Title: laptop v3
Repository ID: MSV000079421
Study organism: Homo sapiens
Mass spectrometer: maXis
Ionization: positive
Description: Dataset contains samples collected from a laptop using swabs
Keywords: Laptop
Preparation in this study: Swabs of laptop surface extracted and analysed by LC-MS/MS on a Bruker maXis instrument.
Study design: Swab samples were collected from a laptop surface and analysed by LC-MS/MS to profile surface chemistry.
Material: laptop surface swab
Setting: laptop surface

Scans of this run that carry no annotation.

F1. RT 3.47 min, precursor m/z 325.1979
(102.0528 93), (105.0677 87), (116.0565 98), (117.0677 101), (119.0512 93), (121.0677 80), (121.9588 89), (123.0438 136), (123.0661 93), (131.0490 107)
(131.0695 105), (135.0654 87), (136.0795 80), (143.0871 84), (147.8259 80), (159.0890 84), (159.1133 124), (159.9555 107), (167.0719 103), (172.0620 93)
(179.0836 100), (181.0520 128), (181.0690 110), (182.0175 93), (189.1279 94), (191.1378 91), (224.0461 79), (237.1195 89), (241.0552 87), (244.0655 79)
(251.1684 82), (283.0994 86), (296.1920 98), (305.1328 82), (323.1750 124), (325.1973 1000)

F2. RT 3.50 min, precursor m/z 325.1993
(79.8828 119), (91.0562 139), (105.0740 121), (107.0502 121), (109.0656 124), (109.8729 119), (118.0789 126), (121.0664 129), (122.0371 219), (131.0877 170)
(133.0645 126), (135.0838 147), (137.1346 126), (138.0607 124), (144.0592 162), (161.0538 119), (162.0674 144), (171.0332 142), (179.0809 144), (185.1211 129)
(192.9799 219), (196.2047 147), (204.1438 121), (209.0538 124), (221.0883 134), (225.1185 119), (230.0006 121), (234.0734 150), (255.0237 188), (261.1454 139)
(271.1432 139), (280.0195 126), (284.1039 160), (295.0469 170), (323.1847 397), (325.1977 1000)

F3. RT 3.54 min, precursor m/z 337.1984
(91.0732 129), (109.0738 118), (123.0856 129), (127.0551 141), (128.9652 167), (133.0185 155), (137.1019 158), (142.0777 144), (145.0728 124), (150.1266 155)
(151.1493 167), (153.0523 132), (155.0292 155), (157.0562 138), (158.0546 118), (160.1012 138), (163.0078 124), (165.0707 135), (167.0721 167), (169.0959 132)
(173.0989 167), (174.1207 193), (181.0554 135), (182.1326 118), (201.0838 132), (218.0531 126), (219.1262 121), (221.0774 132), (221.0999 126), (223.1270 141)
(241.0826 124), (264.0711 126), (280.1563 152), (319.1671 126), (335.2227 124), (337.1970 1000)

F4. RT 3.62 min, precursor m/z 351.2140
(106.9825 69), (115.0562 65), (118.0488 64), (120.0187 62), (125.9416 65), (128.0545 59), (130.0381 60), (133.0257 78), (135.0609 61), (142.0765 59)
(143.0862 75), (145.0988 109), (146.1193 75), (151.0763 61), (158.0750 70), (166.1895 61), (168.0595 59), (173.0925 109), (176.0649 60), (177.9971 68)
(185.0618 66), (191.0603 65), (192.0634 65), (194.0688 69), (197.0637 60), (203.0652 64), (206.1120 64), (217.8980 62), (235.0922 198), (254.1144 64)
(260.0895 65), (277.1091 70), (333.2003 118), (349.1575 77), (349.1982 125), (351.2139 1000)

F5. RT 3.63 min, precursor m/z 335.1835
(87.9709 99), (99.0044 104), (119.0882 170), (121.0598 130), (123.0436 108), (128.0600 117), (138.0398 106), (141.0725 110), (144.0618 106), (149.0326 119)
(150.0929 115), (152.0629 189), (153.0847 134), (154.0827 126), (159.0465 101), (169.0601 101), (169.0988 159), (179.0732 104), (180.9568 130), (180.9996 130)
(186.0397 99), (194.0688 139), (195.0923 134), (211.0647 108), (225.1549 121), (228.0615 99), (237.0554 115), (241.0616 112), (245.0266 97), (249.1055 99)
(277.1522 128), (287.1052 108), (293.2359 99), (313.1992 106), (317.1850 97), (335.1833 1000)

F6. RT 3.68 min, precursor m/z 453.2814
(105.0689 53), (123.0415 70), (129.0669 55), (137.0618 74), (141.1077 51), (141.1336 49), (154.8758 62), (157.0388 51), (157.1011 72), (166.0994 53)
(177.0495 53), (181.0527 140), (183.0946 75), (199.1429 51), (218.0972 52), (225.1137 64), (233.1219 88), (237.0060 52), (245.9390 56), (249.1490 88)
(259.1054 54), (267.1561 69), (278.0960 58), (305.0040 54), (335.1937 51), (364.2531 56), (411.1866 50), (420.2523 51), (433.2079 67), (434.2657 65)
(435.2238 86), (435.2672 83), (436.2741 66), (451.2629 394), (451.3337 59), (453.2791 1000)

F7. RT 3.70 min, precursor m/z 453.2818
(77.0626 114), (93.0633 108), (96.0488 118), (104.0552 104), (120.0817 108), (124.0737 104), (125.0569 112), (140.0491 199), (142.8848 102), (145.0944 108)
(148.0870 128), (151.0698 102), (153.0595 144), (164.0250 102), (166.1276 106), (189.0977 102), (191.1074 163), (201.1685 106), (212.1099 106), (222.1657 104)
(223.0736 102), (262.1391 132), (279.1183 116), (290.1113 102), (291.1588 102), (335.1923 150), (343.1811 118), (377.1552 114), (395.2043 144), (418.4646 104)
(433.2491 205), (435.2667 199), (436.2729 154), (451.2291 606), (451.2681 864), (453.2815 1000)

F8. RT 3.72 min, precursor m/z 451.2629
(93.0673 118), (104.1060 118), (105.0741 146), (115.9024 129), (116.0587 113), (126.0665 142), (133.0944 113), (143.1776 126), (149.0533 120), (180.7775 139)
(181.0824 183), (185.1277 124), (187.1397 118), (190.8054 118), (193.0851 120), (196.1296 120), (197.0469 129), (201.1215 157), (207.1355 120), (226.1032 115)
(249.1483 261), (266.0691 115), (285.1945 129), (289.1979 124), (292.0149 142), (309.1389 148), (341.9669 144), (352.2549 118), (381.9129 118), (393.2313 124)
(433.2588 179), (433.3161 118), (434.2289 120), (435.2673 279), (449.2423 329), (451.2642 1000)

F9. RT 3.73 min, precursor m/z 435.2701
(47.0358 316), (91.9274 294), (95.0858 305), (97.0691 294), (111.0056 288), (115.0540 407), (121.0645 362), (127.0492 345), (127.0749 311), (132.0572 322)
(142.0353 362), (147.0395 418), (149.0932 559), (151.0615 299), (154.0654 311), (167.0724 622), (169.0005 294), (169.0548 350), (175.0854 294), (177.0550 299)
(181.0468 938), (183.1245 294), (191.0880 294), (233.0839 311), (238.0913 350), (247.1133 435), (248.0770 350), (263.1113 475), (267.1601 305), (313.1885 305)
(364.7053 305), (386.2035 333), (417.2415 475), (419.2501 1000), (433.2566 373), (435.2713 582)

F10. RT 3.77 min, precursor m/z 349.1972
(90.9558 201), (105.0762 187), (106.0753 180), (107.0477 309), (110.9743 162), (115.0584 187), (117.0668 166), (119.0911 201), (133.1064 162), (136.1167 191)
(137.0277 166), (139.0979 176), (143.0016 194), (148.0510 176), (153.0626 198), (159.0766 162), (160.0915 180), (167.0739 281), (171.0542 194), (173.0627 180)
(174.9881 176), (177.0512 230), (179.1025 173), (181.0879 191), (187.0963 201), (195.1149 183), (237.1320 198), (246.1048 176), (265.1424 187), (285.1174 183)
(293.1817 169), (305.1783 183), (331.1825 183), (333.2009 475), (347.1680 166), (349.1990 1000)

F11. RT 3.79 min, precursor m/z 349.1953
(94.0635 175), (107.0481 481), (109.0656 202), (110.0396 209), (110.0668 183), (119.0814 179), (122.0367 190), (129.0601 231), (131.0813 194), (132.0519 198)
(134.0664 157), (136.0770 216), (151.1151 157), (153.0057 160), (155.0866 160), (167.1005 160), (167.1467 153), (170.1137 153), (188.9829 168), (193.0807 153)
(196.1906 187), (208.1025 209), (219.1086 213), (225.0859 194), (251.1208 168), (257.2874 164), (274.0453 168), (283.1259 179), (286.1789 160), (294.1661 168)
(311.1258 160), (316.1547 164), (319.1602 254), (333.1145 168), (334.2079 302), (349.1968 1000)

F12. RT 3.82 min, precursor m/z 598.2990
(107.0831 151), (124.9992 103), (125.0926 120), (131.0847 80), (133.1035 94), (145.0586 84), (151.0360 96), (153.0498 117), (167.0687 356), (168.0693 130)
(181.0531 89), (184.0732 1000), (185.0755 131), (203.0664 106), (207.0635 171), (214.0665 92), (217.0832 89), (231.0379 102), (235.0942 80), (249.0960 154)
(249.1438 90), (259.0716 81), (263.1173 108), (279.1649 109), (307.0984 89), (313.1018 112), (339.1166 147), (339.1423 80), (354.1943 104), (357.1421 84)
(381.2249 81), (437.2488 84), (438.2574 102), (481.2853 143), (595.3416 224), (596.3486 126)

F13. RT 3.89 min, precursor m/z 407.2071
(97.0650 137), (106.0650 140), (107.0496 126), (112.1020 142), (133.1006 151), (142.0756 131), (150.0928 131), (151.0347 134), (159.1066 181), (167.0612 137)
(167.0930 310), (177.0220 140), (179.0891 140), (182.0757 131), (185.0482 134), (207.1009 140), (208.0954 137), (216.1373 129), (219.0736 137), (224.1542 129)
(230.0598 137), (233.1071 129), (235.0390 140), (238.0790 142), (249.1148 219), (251.1261 359), (293.1301 222), (316.9866 131), (317.1636 140), (331.1680 142)
(347.2238 227), (363.2188 173), (377.2290 140), (378.1952 134), (405.2131 285), (407.2043 1000)

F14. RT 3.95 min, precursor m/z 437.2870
(105.0395 64), (105.0802 60), (122.0555 65), (125.0994 77), (129.8749 65), (149.1018 106), (159.0841 61), (167.0673 88), (171.1452 66), (174.1028 61)
(195.0979 186), (200.0873 88), (227.8664 64), (233.1284 72), (235.0929 86), (237.1085 78), (240.1332 63), (246.1828 66), (249.1714 68), (264.1797 64)
(268.1296 61), (296.0968 60), (303.1425 64), (309.1373 65), (320.1349 73), (348.2470 61), (377.2342 121), (378.2308 68), (393.2309 83), (418.2244 63)
(419.2779 146), (421.2238 109), (421.3055 61), (434.2403 84), (435.2383 372), (437.2868 1000)

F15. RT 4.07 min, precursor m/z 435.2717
(49.9180 37), (123.0811 41), (127.0348 66), (142.0776 44), (147.0602 49), (152.0575 42), (153.0891 60), (156.0828 46), (156.9763 41), (158.1070 41)
(171.0998 38), (181.0432 43), (196.0400 39), (201.0329 41), (216.0608 40), (234.1307 42), (235.0906 63), (237.1098 41), (239.1225 64), (250.1207 48)
(251.1225 62), (251.1551 74), (270.0926 39), (291.1942 53), (335.1825 55), (367.2227 41), (392.2261 48), (417.2231 51), (417.2512 108), (418.2645 79)
(419.2629 84), (421.1328 43), (432.2064 38), (433.2198 170), (433.2555 74), (435.2678 1000)

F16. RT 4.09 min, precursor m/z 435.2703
(91.0530 41), (105.9622 36), (106.0402 50), (108.0482 33), (119.0854 34), (125.1591 32), (126.0528 31), (135.0795 66), (171.1005 64), (177.1327 48)
(178.1094 34), (218.9760 31), (225.0826 36), (233.1242 34), (247.0721 42), (265.1498 34), (313.1139 41), (321.1653 59), (331.2006 35), (335.1824 86)
(335.2480 45), (359.3470 35), (365.2287 32), (375.2138 46), (377.2345 48), (379.2116 39), (387.1801 33), (417.2300 67), (417.2593 80), (418.2623 37)
(419.2713 52), (433.2265 73), (433.2415 91), (433.2506 77), (433.7498 36), (435.2699 1000)

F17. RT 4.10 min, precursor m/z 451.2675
(107.0480 134), (107.0843 110), (129.0509 78), (136.0672 78), (147.0787 116), (151.0758 122), (152.0812 132), (162.0342 79), (177.0930 83), (191.1131 83)
(223.0912 103), (232.1087 81), (235.1146 85), (251.1258 163), (261.1037 81), (267.1561 98), (305.1924 92), (310.1197 92), (318.1765 82), (333.1609 174)
(335.1818 689), (336.1830 378), (349.1914 147), (363.2060 85), (375.2104 112), (377.1903 107), (393.2230 224), (394.2473 110), (406.3297 79), (431.2561 107)
(433.2274 88), (433.2624 113), (434.2596 204), (448.2692 129), (449.2508 495), (451.2679 1000)

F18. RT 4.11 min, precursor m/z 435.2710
(107.0502 32), (123.0416 36), (132.0594 34), (133.0668 32), (137.0950 35), (149.0979 40), (157.0813 32), (158.1063 34), (163.0411 62), (164.9279 40)
(175.0825 33), (181.0448 44), (183.1271 35), (184.0728 38), (185.0643 62), (189.1142 36), (211.0687 33), (231.1497 37), (238.1648 33), (263.9841 38)
(279.1484 52), (305.1814 47), (307.1821 53), (320.1594 37), (321.1646 45), (335.1881 93), (347.2231 39), (363.2217 48), (367.1967 33), (377.2258 92)
(389.1750 38), (418.2715 55), (419.2748 47), (433.2200 63), (433.2616 106), (435.2683 1000)

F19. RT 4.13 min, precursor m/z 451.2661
(92.0572 108), (137.0557 116), (149.0955 137), (153.0897 110), (170.1815 118), (188.1232 110), (191.0034 104), (195.1075 125), (227.1496 114), (249.1233 104)
(249.1452 173), (251.1242 384), (252.1267 147), (253.1138 130), (262.1233 112), (266.9881 106), (267.1654 118), (272.1826 110), (293.1717 126), (303.0734 108)
(309.1702 341), (310.1743 177), (335.1827 1000), (336.1871 147), (349.1945 129), (369.0016 126), (377.1916 382), (391.2175 153), (393.2301 227), (394.2356 205)
(432.2511 167), (433.2521 267), (434.2625 118), (436.2148 157), (449.2530 610), (451.2650 936)

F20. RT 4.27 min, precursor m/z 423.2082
(105.0333 144), (121.0754 134), (122.0467 134), (138.1309 129), (139.0767 131), (145.1018 360), (147.0461 144), (147.0847 139), (147.1281 157), (150.0636 178)
(151.0395 134), (151.0638 131), (153.0895 129), (154.1148 131), (160.0788 157), (161.1044 136), (163.1018 139), (164.0430 134), (172.9946 165), (181.0830 136)
(206.0291 147), (218.0829 131), (221.0885 241), (246.9570 134), (261.1076 270), (265.1584 129), (307.1559 139), (311.1543 139), (324.1857 165), (326.1400 134)
(335.1906 218), (351.1932 491), (404.2689 139), (420.2317 241), (421.2552 318), (423.2081 1000)

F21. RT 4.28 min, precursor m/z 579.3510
(167.0717 130), (198.0643 143), (203.0686 136), (261.1148 138), (263.1599 113), (267.1564 151), (279.1577 222), (291.1966 156), (293.1501 127), (298.1704 115)
(321.1624 128), (335.1769 158), (339.1843 145), (343.1926 136), (363.2096 148), (379.2076 115), (379.2385 232), (385.1295 122), (393.1800 138), (407.2324 125)
(421.2546 145), (433.2499 113), (437.2485 128), (439.2669 148), (463.2615 166), (464.2709 191), (465.2819 202), (507.3272 118), (519.2990 128), (521.2990 128)
(522.3073 158), (523.3170 132), (563.3577 243), (576.3130 115), (577.3382 497), (579.3465 1000)

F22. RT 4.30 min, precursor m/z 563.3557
(107.0873 85), (109.0999 80), (121.0629 94), (123.0394 97), (137.0881 85), (145.0658 78), (149.0629 107), (161.0581 102), (175.1047 98), (192.1425 81)
(194.0575 81), (234.1403 81), (249.1394 118), (267.1451 89), (278.0878 89), (289.0846 105), (291.0641 91), (293.1747 123), (305.1613 102), (308.1064 91)
(309.1173 85), (319.2492 80), (321.1954 93), (335.0891 174), (337.1721 93), (349.1645 82), (359.1831 106), (363.2103 175), (445.2547 98), (447.2674 121)
(449.2930 85), (501.3223 86), (505.3103 91), (545.3521 88), (561.3371 318), (563.3541 1000)

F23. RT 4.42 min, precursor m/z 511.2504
(66.9885 150), (116.9107 142), (123.0796 211), (125.0618 147), (129.0422 188), (133.1037 217), (163.1109 278), (167.1057 170), (175.1172 165), (175.1432 227)
(191.1060 206), (193.1196 224), (205.1193 144), (241.0737 155), (243.1499 142), (245.1409 191), (255.1359 160), (261.1113 237), (267.1180 516), (269.1234 160)
(271.1498 209), (286.1657 142), (301.1651 204), (308.2252 147), (317.1706 193), (322.1979 144), (323.1458 229), (324.1462 155), (359.1404 170), (377.2366 147)
(394.2304 144), (410.2360 180), (508.3098 162), (509.2334 209), (509.3109 196), (511.2486 1000)

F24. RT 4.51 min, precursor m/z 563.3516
(123.0790 83), (133.0185 65), (150.0950 58), (153.1361 67), (181.0885 67), (189.0853 61), (193.0558 61), (193.0835 92), (193.1583 67), (231.1357 59)
(251.1277 180), (261.1452 129), (275.1734 60), (309.1717 59), (337.2013 73), (340.1280 83), (361.2057 61), (363.2154 184), (371.1491 88), (371.2582 59)
(377.2594 87), (378.2372 62), (421.2546 84), (447.2765 66), (449.2854 177), (450.2901 81), (503.2918 77), (505.3102 96), (506.3071 84), (507.3024 78)
(545.3477 95), (560.3300 62), (561.2669 66), (561.3340 510), (561.4053 104), (563.3546 1000)

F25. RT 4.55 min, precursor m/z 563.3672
(123.0415 62), (145.0992 68), (159.0813 63), (175.0759 67), (215.8770 60), (251.1202 90), (258.0886 66), (260.1212 58), (261.1035 54), (267.1582 58)
(279.1556 64), (289.0860 65), (291.1521 75), (293.1370 77), (305.1640 57), (321.2020 71), (337.1079 60), (337.1973 66), (347.2167 68), (361.1948 54)
(363.2143 71), (379.2162 58), (402.2279 71), (445.2562 57), (447.2719 78), (449.2867 92), (461.2944 67), (463.2548 60), (506.3136 59), (507.3180 80)
(543.3231 65), (545.3444 101), (546.3525 71), (561.2546 75), (561.3374 336), (563.3589 1000)

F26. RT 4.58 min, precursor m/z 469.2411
(110.8714 115), (117.0698 104), (118.0400 102), (135.1207 106), (142.9372 104), (157.1261 153), (159.0814 106), (159.1218 102), (165.0019 104), (178.0260 115)
(178.1168 106), (179.1314 104), (181.1277 102), (185.1075 117), (191.1487 134), (198.1564 128), (199.1542 104), (205.0938 115), (206.1260 104), (212.0231 117)
(214.1042 204), (220.1490 104), (223.0735 113), (225.0471 106), (245.0791 102), (249.0999 115), (273.1638 123), (277.0591 136), (283.7922 113), (298.2113 115)
(301.9038 113), (305.0840 102), (385.1486 102), (467.2320 157), (467.2574 213), (469.2410 1000)

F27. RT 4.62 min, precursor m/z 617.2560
(97.0689 144), (109.0989 141), (125.0975 229), (128.0840 134), (161.0960 188), (173.1568 137), (189.1280 139), (207.0551 132), (213.1250 127), (221.0934 129)
(227.1294 222), (231.0653 127), (245.2257 146), (250.1642 154), (261.1468 166), (269.1301 129), (307.1978 159), (312.0424 144), (318.1844 127), (331.1472 176)
(335.1944 176), (347.1864 151), (348.2172 129), (349.1982 222), (393.2318 183), (406.2826 132), (414.2313 176), (431.2164 134), (450.1529 166), (462.2545 141)
(477.1656 139), (503.2915 183), (563.3417 146), (592.0355 146), (615.3409 222), (617.2563 1000)

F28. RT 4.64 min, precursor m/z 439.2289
(65.8945 87), (97.0378 101), (109.0630 125), (110.0963 105), (115.0030 101), (131.1040 91), (135.0783 89), (144.0786 91), (146.1122 89), (164.1910 103)
(167.1035 89), (171.0778 107), (173.0969 93), (179.0654 95), (185.1324 95), (187.0040 93), (189.0901 115), (211.1000 105), (213.0731 99), (225.1880 87)
(238.1028 109), (239.0736 111), (241.0464 91), (242.0632 87), (261.1107 95), (267.1156 99), (268.1267 154), (271.1995 89), (307.1236 93), (319.0936 91)
(338.1026 103), (353.1742 125), (372.2600 95), (436.2836 137), (437.2715 123), (439.2309 1000)

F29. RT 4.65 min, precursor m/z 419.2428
(52.0523 42), (97.0985 61), (109.1074 35), (118.1181 41), (128.0572 36), (134.0346 35), (137.0977 41), (152.0827 38), (153.0922 38), (157.1215 38)
(171.1054 64), (173.0602 38), (173.1100 39), (178.0849 38), (193.0399 45), (196.0965 38), (199.1183 36), (200.8251 38), (207.0955 39), (209.1179 38)
(211.0915 41), (227.7976 44), (232.1278 41), (239.1607 42), (245.1553 59), (257.1542 38), (259.1254 36), (303.1463 36), (321.1750 37), (359.2165 39)
(361.2298 44), (386.2080 38), (401.2233 47), (417.2299 49), (417.2532 78), (419.2407 1000)

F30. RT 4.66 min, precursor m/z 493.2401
(121.0974 118), (125.0975 128), (131.0839 246), (137.0953 108), (145.0987 142), (163.1090 198), (167.0677 172), (171.0980 152), (179.0893 108), (195.1216 156)
(197.0918 118), (209.1379 134), (213.1253 142), (224.1774 106), (239.1329 104), (249.1116 904), (250.1139 296), (251.7648 112), (261.1126 126), (267.1145 248)
(268.1559 124), (291.1201 172), (292.1886 106), (294.1771 108), (294.3135 104), (305.1381 322), (305.1693 160), (306.1401 206), (308.1803 162), (322.2545 110)
(337.2511 112), (392.2219 118), (421.2603 154), (491.2617 510), (491.2936 540), (493.2408 1000)
